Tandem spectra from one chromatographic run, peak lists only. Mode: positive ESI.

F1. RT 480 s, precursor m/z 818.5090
Ion m/z      Abund (%)
759.5330     100.0
759.8850     72.4
759.2141     58.3
606.6940     42.8
635.2520     32.4
569.5060     31.9
395.0220     24.0
562.9011     24.0
420.8260     20.8
372.3030     17.8

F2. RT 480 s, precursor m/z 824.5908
Ion m/z      Abund (%)
184.0700     100.0
780.5970     46.5
781.6680     10.2
781.3330     7.4
737.3710     4.6
175.0710     4.2
288.8420     3.7
542.7730     3.5
486.7450     3.4
517.1130     2.9

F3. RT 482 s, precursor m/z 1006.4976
Ion m/z      Abund (%)
802.6440     100.0
743.4820     33.3
619.6281     17.4
803.6570     6.8
524.4340     4.2
620.5860     3.7
619.3120     3.4
804.4720     3.4
242.9700     3.2
648.4980     3.1

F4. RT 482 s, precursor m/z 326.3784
Ion m/z      Abund (%)
284.8510     100.0
183.1490     76.5
85.0331      75.2
175.1990     65.6
309.0840     64.2
249.2910     55.5
242.9250     42.8
95.0150      35.4
259.2670     35.2
280.0930     34.3

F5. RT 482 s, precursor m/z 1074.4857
Ion m/z      Abund (%)
802.5261     100.0
597.4770     30.7
619.5850     20.6
743.4560     20.2
146.9711     12.1
802.9920     10.6
803.8610     10.3
773.6660     8.0
871.6750     7.7
818.5500     7.0

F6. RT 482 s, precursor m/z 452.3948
Ion m/z      Abund (%)
239.0880     100.0
132.9640     24.7
317.2880     17.3
216.9950     17.3
436.2231     14.6
85.1201      14.0
307.1750     13.0
407.4650     10.9
255.0980     10.3
177.1240     9.5

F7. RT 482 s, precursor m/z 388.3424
Ion m/z      Abund (%)
128.9540     100.0
371.3091     38.5
177.0890     28.2
111.1001     27.0
147.0110     26.0
133.1470     24.7
71.0180      21.2
88.9510      17.3
237.2460     7.5
87.0150      6.4

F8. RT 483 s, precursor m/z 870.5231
Ion m/z      Abund (%)
802.5521     100.0
619.5930     39.2
743.6281     31.7
146.9270     9.6
743.3190     7.2
803.2570     5.8
597.5090     3.9
803.7130     2.1

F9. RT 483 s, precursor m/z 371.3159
Ion m/z      Abund (%)
129.0520     100.0
146.9840     58.7
111.0621     44.0
101.0090     24.3
241.2830     10.3
71.0271      9.3
128.1031     6.8
285.0430     4.1
237.0461     3.3
354.8490     3.2

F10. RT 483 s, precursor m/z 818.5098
Ion m/z      Abund (%)
818.5040     100.0
759.4890     57.4
162.8511     26.9
635.5260     10.9
803.7070     8.3
760.0010     7.4
760.5101     6.7
121.0180     3.6
479.1210     3.3
538.1840     3.0

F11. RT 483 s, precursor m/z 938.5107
Ion m/z      Abund (%)
802.5991     100.0
619.5181     47.9
743.4280     12.5
146.9270     10.4
619.8920     6.7
743.7480     5.4
803.1360     4.7
744.4230     4.6
597.4840     4.3
620.4501     4.3

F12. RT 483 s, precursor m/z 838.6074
Ion m/z      Abund (%)
184.0490     100.0
226.9461     72.3
780.4780     50.6
838.6000     45.7
499.0380     29.2
744.9551     12.8
804.5230     12.8
305.0570     10.4
582.4241     10.4
803.6710     8.6

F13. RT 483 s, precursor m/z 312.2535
Ion m/z      Abund (%)
183.1251     100.0
165.0840     34.6
90.9320      13.8
252.0660     11.5
176.0880     9.9
266.8770     8.3
211.0880     7.9
260.1100     7.3
72.9001      6.7
58.9701      6.4

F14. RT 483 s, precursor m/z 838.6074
Ion m/z      Abund (%)
780.6290     100.0
770.8521     10.7
702.7560     10.3
634.7161     9.1
703.1180     7.5
566.7421     7.0
781.4320     5.4
498.8940     4.7
430.9081     3.5
362.9711     2.9

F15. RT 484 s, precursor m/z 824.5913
Ion m/z      Abund (%)
184.0930     100.0
780.6100     82.8
781.0720     13.5
781.9280     2.7
500.4861     2.3

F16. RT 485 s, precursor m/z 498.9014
Ion m/z      Abund (%)
226.9601     100.0
158.8880     55.8
91.0141      21.3
105.0560     8.9
294.8320     8.4
482.3360     5.4
283.1510     5.0
327.1800     4.3
316.8381     3.7
430.9740     2.9

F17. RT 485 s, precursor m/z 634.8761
Ion m/z      Abund (%)
226.9861     100.0
362.8160     52.3
430.8980     23.3
158.9651     12.5
462.2580     12.0
177.0010     9.1
431.2730     7.5
183.8750     6.4
392.3400     6.2
91.0220      5.8

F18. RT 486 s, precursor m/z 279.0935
Ion m/z      Abund (%)
148.9970     100.0
251.0370     98.1
218.9550     91.2
195.0171     71.4
222.9891     67.3
233.0961     44.2
167.1860     23.1
168.1230     18.4
81.0170      16.1
181.0590     14.3

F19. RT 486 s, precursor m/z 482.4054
Ion m/z      Abund (%)
283.0950     100.0
133.1471     57.2
89.0450      35.9
177.0140     25.4
195.1031     19.3
220.9810     15.4
226.8920     14.3
283.8470     12.8
465.2891     12.7
291.3430     10.3

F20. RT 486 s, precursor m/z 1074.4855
Ion m/z      Abund (%)
802.5950     100.0
619.5240     32.5
597.4980     24.8
147.0101     15.3
743.7751     10.3
818.6840     9.7
502.1430     9.0
827.5400     6.9
805.8030     6.2
530.8330     5.9

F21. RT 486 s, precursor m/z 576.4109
Ion m/z      Abund (%)
559.3930     100.0
133.1421     30.7
89.1170      25.8
469.4300     23.3
277.0890     21.3
383.2600     16.6
442.1080     16.5
379.7010     11.8
226.8400     11.1
560.0900     10.9

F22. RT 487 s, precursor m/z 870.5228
Ion m/z      Abund (%)
802.6531     100.0
619.5130     55.8
743.5831     32.4
146.9240     16.0
743.2520     12.1
803.7120     8.9
597.2610     7.1
803.3190     5.4
800.6000     5.1
620.5730     3.8

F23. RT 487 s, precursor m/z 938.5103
Ion m/z      Abund (%)
802.5881     100.0
743.5090     85.4
619.5280     56.9
744.4351     15.8
803.6141     15.1
597.5760     14.6
500.2380     8.2
597.9120     6.0
183.8510     5.0
242.9860     4.9

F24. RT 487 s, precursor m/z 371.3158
Ion m/z      Abund (%)
129.0390     100.0
146.9970     51.8
111.0371     39.9
101.0570     24.0
259.0181     6.9
90.8991      3.8
355.2900     2.8
72.9880      2.7
354.9320     2.3
286.7510     2.3

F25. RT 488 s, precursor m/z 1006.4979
Ion m/z      Abund (%)
802.5980     100.0
743.5260     42.4
619.5010     34.0
870.5530     11.9
597.6220     11.4
146.9301     11.4
803.5101     6.9
620.0110     6.9
658.8490     3.3
802.0050     2.7

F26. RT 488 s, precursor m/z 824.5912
Ion m/z      Abund (%)
780.5571     100.0
737.4650     11.0
756.5530     10.9
781.0870     10.1
620.9141     4.3
688.6950     3.7
544.1871     2.4
694.5640     2.3
803.4640     2.2
779.9850     2.0

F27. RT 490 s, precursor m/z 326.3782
Ion m/z      Abund (%)
183.1261     100.0
309.0990     46.7
186.1440     34.2
280.0391     13.5
215.1311     13.0
258.9460     11.1
251.0480     10.4
309.7260     7.9
232.9570     7.8
190.9590     7.3

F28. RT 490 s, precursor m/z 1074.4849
Ion m/z      Abund (%)
802.6120     100.0
619.4951     35.4
620.6721     28.7
803.5020     17.9
666.8540     17.3
624.2070     14.9
430.9560     12.5
1006.7200    9.5
847.9581     9.3
492.8490     9.0

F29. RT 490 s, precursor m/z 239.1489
Ion m/z      Abund (%)
88.9790      100.0
133.0720     43.3
91.0810      24.9
179.1541     18.1
119.0910     14.2
177.1070     12.7
180.9860     9.1
98.9970      8.5
108.9920     8.5
165.0720     8.3

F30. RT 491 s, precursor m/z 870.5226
Ion m/z      Abund (%)
802.6290     100.0
619.3981     28.9
743.4030     25.4
621.1360     16.7
744.4081     11.9
619.7811     11.0
803.3250     9.3
803.6260     8.2
328.0150     7.5
549.5590     6.3

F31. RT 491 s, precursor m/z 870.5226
Ion m/z      Abund (%)
802.5331     100.0
147.1091     25.7
147.1157     13.7
147.1025     12.3
680.6227     10.1
726.2189     9.6
558.8475     9.1
147.1222     8.8
194.8082     8.3
456.9344     8.3

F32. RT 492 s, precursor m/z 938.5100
Ion m/z      Abund (%)
802.6130     100.0
743.4630     19.0
619.5730     18.3
620.4690     14.7
146.9711     13.5
597.6250     10.5
358.1470     6.7
744.2740     6.7
776.0961     6.0
780.7160     5.0

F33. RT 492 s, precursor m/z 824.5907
Ion m/z      Abund (%)
780.5710     100.0
184.0381     72.8
781.0160     21.4
756.5400     12.8
802.3800     5.4
482.1620     5.2
378.9860     5.1
726.5170     5.0
802.8330     4.8
737.7750     4.8

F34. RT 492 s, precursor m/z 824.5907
Ion m/z      Abund (%)
780.5410     100.0
688.8280     41.5
756.8600     35.9
737.7801     21.5
737.3720     14.5
780.8990     14.0
778.6390     11.5
620.5341     10.6
743.7820     9.7
583.7740     9.1

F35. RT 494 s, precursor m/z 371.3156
Ion m/z      Abund (%)
129.0150     100.0
111.0210     65.1
147.0230     27.5
100.9300     17.4
70.9380      9.5
355.0790     7.4
259.0160     6.0
285.0420     5.3
268.3380     4.4
87.0961      3.2

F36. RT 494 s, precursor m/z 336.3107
Ion m/z      Abund (%)
151.1590     100.0
88.9921      47.9
164.8541     15.8
319.3141     14.5
132.9790     8.9
159.9060     7.5
179.0680     7.0
91.0090      6.8
255.0820     6.1
230.7350     5.6

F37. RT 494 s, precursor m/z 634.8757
Ion m/z      Abund (%)
227.0120     100.0
294.8410     25.9
362.8500     17.3
158.8310     11.4
430.7640     11.2
363.2480     10.0
483.2100     5.5
567.5521     5.5
460.7600     5.4
159.1521     4.3

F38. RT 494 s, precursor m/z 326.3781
Ion m/z      Abund (%)
183.1350     100.0
309.1490     53.0
174.9150     17.8
308.0500     13.0
232.9940     12.1
281.0731     11.8
190.8511     10.1
279.9450     8.5
284.0970     8.1
294.1130     7.4

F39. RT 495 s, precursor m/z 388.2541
Ion m/z      Abund (%)
129.0231     100.0
371.1730     90.5
147.1590     63.2
241.0951     34.5
111.1020     24.5
89.0400      23.6
71.0040      15.3
100.9210     14.0
109.0690     7.8
185.0660     7.5

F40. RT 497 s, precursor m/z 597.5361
Ion m/z      Abund (%)
95.0451      100.0
81.0511      97.7
107.0991     42.9
109.0940     38.0
93.0721      36.9
121.0830     31.0
147.0220     26.7
79.0250      24.5
97.0341      22.5
123.1240     22.1

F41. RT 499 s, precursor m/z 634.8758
Ion m/z      Abund (%)
226.9991     100.0
362.8250     41.4
431.0211     13.8
158.9550     13.6
91.0890      12.0
295.0890     10.0
566.9280     6.1
363.1860     5.4
520.1890     4.7
529.6710     4.0

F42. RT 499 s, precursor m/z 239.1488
Ion m/z      Abund (%)
89.0380      100.0
133.0750     75.1
137.0660     23.2
197.0821     21.0
108.9610     11.0
118.9470     9.2
163.0640     6.3
139.8560     5.9
107.0330     5.3

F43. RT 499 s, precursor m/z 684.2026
Ion m/z      Abund (%)
428.9870     100.0
359.0210     22.6
355.1220     18.2
207.1621     16.7
498.7790     14.8
221.0510     12.4
281.2431     9.0
269.1060     8.8
250.9030     8.5
299.2500     8.5

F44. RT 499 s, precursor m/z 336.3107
Ion m/z      Abund (%)
151.0271     100.0
88.9930      33.2
319.2991     14.7
320.1711     8.3
90.9110      7.7
88.0090      7.5
277.3070     6.3
278.8510     6.3
166.0280     6.0
163.0321     5.9

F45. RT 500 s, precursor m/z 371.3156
Ion m/z      Abund (%)
129.0341     100.0
146.9530     55.9
101.0870     19.0
71.0310      10.8
285.0510     8.5
91.0420      6.2
354.2151     5.0
241.0110     4.4
132.8341     4.0
354.9380     3.4

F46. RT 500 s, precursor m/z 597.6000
Ion m/z      Abund (%)
80.9871      100.0
95.0891      73.0
93.1090      51.8
79.0550      31.8
107.0690     30.5
121.1490     27.9
91.0850      23.1
83.0530      22.8
123.1340     20.6
133.1790     18.8

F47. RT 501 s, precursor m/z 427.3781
Ion m/z      Abund (%)
203.0750     100.0
128.9860     54.8
244.9640     33.9
111.0920     28.5
185.0320     18.8
392.1291     17.2
315.2391     16.4
409.4150     12.0
100.9440     11.5
324.2470     11.3

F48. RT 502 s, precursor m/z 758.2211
Ion m/z      Abund (%)
281.0131     100.0
573.5231     64.1
503.2530     40.2
429.0470     34.5
341.0080     33.2
690.6630     21.4
414.9400     14.0
499.1280     13.4
265.1020     12.3
573.1880     10.4

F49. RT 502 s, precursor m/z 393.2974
Ion m/z      Abund (%)
133.0650     100.0
195.0680     73.0
89.0421      34.9
209.1950     23.6
377.0990     14.8
321.8971     12.5
301.2530     10.5
282.7100     9.5
108.0310     8.3
85.0950      6.1

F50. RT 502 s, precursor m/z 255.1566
Ion m/z      Abund (%)
186.8650     100.0
163.2040     66.7
237.1080     64.5
151.0350     41.1
219.2191     40.0
153.9490     37.2
237.9420     29.6
210.0690     21.8
99.9791      18.5
81.0140      17.9

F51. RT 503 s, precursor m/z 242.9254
Ion m/z      Abund (%)
106.8940     100.0
175.1290     13.6
139.0911     7.7
121.0480     7.6
201.0450     7.3
178.1930     6.8
220.0120     5.7
95.0130      5.0
156.0520     4.9
93.0920      4.7

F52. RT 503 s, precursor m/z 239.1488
Ion m/z      Abund (%)
88.9900      100.0
133.0210     44.6
105.0550     28.5
163.0260     19.2
203.2290     17.7
177.0630     17.1
178.0401     13.3
221.0800     13.1
185.2151     12.8
119.0450     9.1

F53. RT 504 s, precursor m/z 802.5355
Ion m/z      Abund (%)
802.5270     100.0
743.4820     42.6
619.5500     35.9
146.9010     17.4
597.4990     11.6
597.9390     5.2
232.9550     4.2
158.9640     4.0
283.1561     3.3
97.0190      3.2

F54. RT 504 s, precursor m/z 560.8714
Ion m/z      Abund (%)
288.9951     100.0
220.9191     40.6
357.0020     24.8
424.7760     15.7
374.9071     13.3
90.9980      12.8
233.2300     11.2
532.7330     9.9
379.2590     8.3
458.6991     7.5

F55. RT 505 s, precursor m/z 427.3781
Ion m/z      Abund (%)
128.9630     100.0
85.0940      80.6
146.9550     66.3
164.8220     65.7
203.1520     54.7
111.0550     54.0
359.0080     47.5
269.0470     37.1
177.0301     35.7
409.2110     34.5

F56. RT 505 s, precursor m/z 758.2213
Ion m/z      Abund (%)
281.1190     100.0
573.5480     90.5
503.0561     61.9
429.0901     37.9
415.0180     30.2
341.0450     21.8
264.8840     17.5
689.8120     12.9
354.9690     12.6
249.0330     12.6

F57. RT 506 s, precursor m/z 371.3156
Ion m/z      Abund (%)
128.9961     100.0
111.0550     59.3
147.0060     44.4
101.0680     28.7
71.0730      17.7
241.0910     9.6
355.0540     8.0
259.1341     6.8
164.9310     6.3
353.2561     5.9

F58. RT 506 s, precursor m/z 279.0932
Ion m/z      Abund (%)
148.9881     100.0
251.0790     73.8
222.9540     66.9
201.1740     46.3
232.7941     39.5
164.9170     18.8
175.2020     17.0
179.0580     16.6
235.1340     14.6
193.1531     10.7

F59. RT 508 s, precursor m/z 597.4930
Ion m/z      Abund (%)
95.0341      100.0
81.0380      91.6
79.0250      54.3
121.0980     54.3
92.9891      45.7
107.1140     34.5
90.9710      24.8
105.0281     23.7
133.1600     21.8
118.9950     16.4

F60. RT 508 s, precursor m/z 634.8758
Ion m/z      Abund (%)
227.0340     100.0
362.8990     45.1
158.9300     24.9
294.8940     14.5
90.8940      7.5
195.0350     5.4
382.2450     5.1
461.4420     4.9
430.9440     4.4
498.5990     4.0

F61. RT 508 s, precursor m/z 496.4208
Ion m/z      Abund (%)
283.1941     100.0
89.0460      37.2
133.1410     36.5
375.0650     24.3
105.0820     24.0
479.3531     22.2
316.6680     11.7
130.8901     9.9
428.8970     9.8
405.1430     9.8

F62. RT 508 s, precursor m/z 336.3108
Ion m/z      Abund (%)
151.0540     100.0
88.9820      14.6
132.9120     10.8
159.0310     10.0
318.2690     9.9
91.0020      9.2
318.8900     8.4
179.1860     6.6

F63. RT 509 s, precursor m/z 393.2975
Ion m/z      Abund (%)
195.0910     100.0
89.0890      19.3
100.9810     11.0
258.7220     9.8
327.0320     8.9
148.9701     7.0

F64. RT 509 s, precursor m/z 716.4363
Ion m/z      Abund (%)
699.4531     100.0
595.4440     16.5
648.9401     15.1
444.8580     10.5
686.8550     7.6
670.0641     6.8
595.1240     6.4
698.5140     6.4
655.4590     6.1
699.9710     5.3

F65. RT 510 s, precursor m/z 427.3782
Ion m/z      Abund (%)
315.1851     100.0
269.1900     59.1
185.0950     41.7
380.8550     14.7
358.8371     13.5
129.0620     12.2
290.8940     11.9
287.1780     10.0
203.0971     7.3
328.8580     7.2

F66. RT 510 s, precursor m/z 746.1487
Ion m/z      Abund (%)
414.9871     100.0
561.4150     99.1
489.1851     92.5
728.9841     42.1
677.7270     36.2
506.9420     31.4
431.4710     29.6
728.2290     28.3
699.7560     27.0
729.4520     26.9

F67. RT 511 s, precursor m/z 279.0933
Ion m/z      Abund (%)
223.0530     100.0
219.0341     96.8
148.9660     89.6
251.0270     60.1
165.0531     32.6
233.0681     23.3
204.9511     19.6
194.9870     16.0
261.0800     12.3
262.1480     8.6

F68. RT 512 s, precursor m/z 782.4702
Ion m/z      Abund (%)
504.3050     100.0
439.2810     53.4
739.5240     47.0
502.2980     36.1
437.1940     21.1
323.1530     10.8
505.3050     8.4
461.2120     7.3
740.4100     6.2
738.5101     5.3

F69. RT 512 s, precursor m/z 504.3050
Ion m/z      Abund (%)
461.1400     100.0
167.8951     88.5
226.0301     65.2
124.9160     52.1
462.2870     21.3
183.0850     11.5
461.9200     8.0
198.9940     8.0
227.1380     2.5
502.3640     2.3

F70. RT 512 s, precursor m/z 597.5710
Ion m/z      Abund (%)
95.1170      100.0
81.0180      79.7
107.0420     66.1
121.1580     57.3
93.0990      50.0
78.9790      23.4
135.1141     22.3
109.1280     19.3
105.0470     15.5
116.9860     12.6

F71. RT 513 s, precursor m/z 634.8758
Ion m/z      Abund (%)
226.8900     100.0
158.8590     12.6
363.0870     11.2
430.9061     10.3
362.7850     9.9
89.1120      7.4
121.0341     5.8
399.2040     4.8
589.2430     3.7
363.4420     2.6

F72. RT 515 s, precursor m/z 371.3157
Ion m/z      Abund (%)
128.9601     100.0
111.0331     52.5
147.0330     48.9
101.1000     22.0
259.1680     7.4
70.9580      6.3
91.0140      4.1
234.8441     3.7
284.8740     2.9
317.0911     2.5

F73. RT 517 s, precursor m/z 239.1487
Ion m/z      Abund (%)
88.9970      100.0
133.1400     57.6
151.0650     24.1
220.0821     18.7
176.9460     10.4
163.0440     7.1
221.0800     7.0
161.1510     6.9

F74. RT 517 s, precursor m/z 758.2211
Ion m/z      Abund (%)
281.1281     100.0
503.2190     95.8
573.5291     92.8
340.9510     48.9
428.9740     43.9
415.0010     34.4
298.9741     13.8
248.9671     12.2
355.0291     11.9
728.4771     11.3

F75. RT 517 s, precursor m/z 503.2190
Ion m/z      Abund (%)
280.8300     100.0
73.0340      57.9
148.9711     51.1
167.9630     47.2
310.8921     44.5
146.9860     39.6
327.1420     32.9
340.8641     30.6
345.1510     15.2
281.1960     5.0

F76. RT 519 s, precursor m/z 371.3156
Ion m/z      Abund (%)
129.0791     100.0
111.0870     45.2
147.0340     44.2
70.9980      12.2
259.1450     6.0
335.1720     3.3
284.8450     3.1
355.2050     3.0
83.0740      2.1
99.0820      2.1

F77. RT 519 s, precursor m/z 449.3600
Ion m/z      Abund (%)
372.0141     100.0
200.1110     29.4
245.0920     28.3
214.9001     27.2

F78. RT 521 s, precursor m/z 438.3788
Ion m/z      Abund (%)
239.1940     100.0
133.1400     44.6
88.9591      39.7
421.3960     28.0
177.0121     11.4
195.0590     9.6
175.0530     8.8
234.9920     6.2
183.0481     6.1
150.1840     5.6

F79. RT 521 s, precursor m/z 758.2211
Ion m/z      Abund (%)
281.0850     100.0
503.1420     83.9
573.5190     54.1
429.0800     48.5
341.0450     43.7
415.0130     40.9
689.7731     24.4
355.0741     16.1
299.0030     14.5
248.9181     10.9

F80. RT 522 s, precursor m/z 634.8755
Ion m/z      Abund (%)
226.9881     100.0
363.0450     21.9
431.1160     11.8
295.0060     11.7
158.9420     11.1
498.6721     9.7
353.0500     6.0
273.2310     3.6
132.8270     2.2

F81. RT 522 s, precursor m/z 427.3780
Ion m/z      Abund (%)
203.0171     100.0
315.2810     70.2
129.0010     37.0
139.1131     30.4
70.9870      25.6
280.0930     23.5
140.1570     17.3
306.9810     17.0
184.9460     15.5
85.0280      14.3

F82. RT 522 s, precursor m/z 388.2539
Ion m/z      Abund (%)
129.0160     100.0
147.0890     63.8
100.9890     39.8
89.0020      24.7
371.1741     22.1
110.9490     20.0
259.2030     13.4
71.0210      12.3
239.1250     11.7
322.2140     11.2

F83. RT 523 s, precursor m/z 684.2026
Ion m/z      Abund (%)
358.8891     100.0
354.9571     87.9
340.9311     77.0
429.1670     54.4
400.9030     43.4
133.0761     33.2
427.1920     33.0
281.1551     24.5
464.7160     24.3
317.2180     22.6

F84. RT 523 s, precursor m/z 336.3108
Ion m/z      Abund (%)
150.9830     100.0
90.9550      20.7
133.1490     13.1
178.0710     7.5
170.9330     5.9

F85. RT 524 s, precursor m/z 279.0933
Ion m/z      Abund (%)
223.0820     100.0
219.0921     69.7
250.9170     62.1
149.0010     54.4
233.0110     30.6
195.0760     26.0
167.0650     20.5
164.9590     19.8
179.0710     10.8
59.0030      7.9

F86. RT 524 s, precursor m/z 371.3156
Ion m/z      Abund (%)
129.0850     100.0
111.0100     49.8
146.9920     21.0
101.0960     19.0
70.9800      15.7
354.9700     8.4
285.0740     3.9
360.9350     3.5
99.0070      2.9
284.7350     2.3

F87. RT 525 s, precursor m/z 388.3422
Ion m/z      Abund (%)
129.0501     100.0
147.1210     84.4
111.0800     55.2
259.0881     52.0
133.0440     47.2
371.1580     41.9
265.0080     32.4
88.9880      14.0
176.8990     12.8
235.9441     12.3

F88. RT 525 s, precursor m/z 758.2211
Ion m/z      Abund (%)
281.0410     100.0
573.4810     48.8
429.0680     39.2
502.9711     31.5
340.9960     23.2
503.2740     21.3
415.0401     16.6
690.3521     14.6
295.0140     14.2
621.7100     14.1

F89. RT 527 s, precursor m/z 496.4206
Ion m/z      Abund (%)
283.2070     100.0
89.0721      41.1
133.0640     27.8
195.1771     22.2
176.9021     21.6
479.5810     20.8
283.9631     16.8
271.1720     14.6
428.1320     9.6
226.0240     7.4

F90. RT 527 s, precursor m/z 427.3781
Ion m/z      Abund (%)
427.3760     100.0
129.1450     32.9
203.0430     31.1
71.0431      28.0
85.0390      25.0
244.1531     11.3
185.0370     9.7
172.0921     8.1
291.9080     8.1
242.0080     8.0

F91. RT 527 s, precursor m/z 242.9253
Ion m/z      Abund (%)
106.9050     100.0
177.8080     19.5
183.0860     16.4
219.9820     14.8
155.0401     11.1
173.9380     10.6
122.9651     9.1
159.0560     8.2
180.1090     6.8
141.0700     6.1

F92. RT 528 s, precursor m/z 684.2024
Ion m/z      Abund (%)
429.0831     100.0
341.0330     44.3
353.0401     26.9
358.9101     24.5
427.1860     23.2
616.6260     18.1
418.9931     17.1
551.2220     16.8
148.9530     16.0
221.0410     16.0

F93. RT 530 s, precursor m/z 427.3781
Ion m/z      Abund (%)
111.0070     100.0
203.1390     56.0
100.8981     37.2
313.1441     28.3
70.9950      24.1
324.0800     20.3
315.2630     17.5
355.1980     17.2
409.2610     12.9
288.7390     11.0

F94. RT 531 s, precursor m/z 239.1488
Ion m/z      Abund (%)
89.1070      100.0
133.0540     60.9
150.9580     12.4
90.9931      12.0
221.1250     8.4
126.0700     7.1
163.0800     6.0
179.1830     4.6
197.0710     4.1
159.9060     3.9

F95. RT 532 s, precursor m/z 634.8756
Ion m/z      Abund (%)
226.8990     100.0
362.8540     44.2
430.7680     29.7
159.0690     25.1
294.9491     12.7
300.2280     11.5
431.4490     8.0
341.0620     8.0
362.4180     6.9
361.0930     6.8

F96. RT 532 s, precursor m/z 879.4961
Ion m/z      Abund (%)
879.4990     100.0
287.0180     52.9
576.5930     10.2
437.4010     6.9
722.5410     5.4
599.2020     4.9
447.2310     4.1
522.5560     3.2
461.5020     3.1
433.0880     2.7

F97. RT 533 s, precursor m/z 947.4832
Ion m/z      Abund (%)
879.5320     100.0
880.6570     18.3
287.2460     15.1
769.0780     14.7
454.0131     13.3
408.8540     9.4
286.8890     8.9
226.7630     8.7
675.5260     8.5
679.1970     7.8

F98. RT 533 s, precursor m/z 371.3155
Ion m/z      Abund (%)
129.0960     100.0
111.0320     47.3
147.0180     21.8
100.9630     20.2
70.9450      11.8
285.0150     7.1
178.1020     5.3
355.2201     3.7
237.0090     3.6
72.9650      3.4

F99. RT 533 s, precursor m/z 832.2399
Ion m/z      Abund (%)
355.0211     100.0
221.1511     25.9
429.2950     22.1
299.0231     18.6
89.0580      14.6
225.2580     10.8
344.8730     10.0
356.9460     9.3
149.0370     8.6
636.3470     8.0

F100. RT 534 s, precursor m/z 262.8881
Ion m/z      Abund (%)
205.1340     100.0
164.9100     72.7
179.8991     50.4
129.0901     49.1
190.1930     48.5
56.9600      37.0
126.8770     36.1
235.1980     30.5

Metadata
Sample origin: Komagataella phaffii
Mass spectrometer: Orbitrap ID-X
Sample: method: reverse phase, positive mode, MSn (MS3) on Orbitrap ID-X; material: yeast cells
Study: Komagataella phaffii lipids RP IDX
Keywords: yeast, RP, lipids
Repository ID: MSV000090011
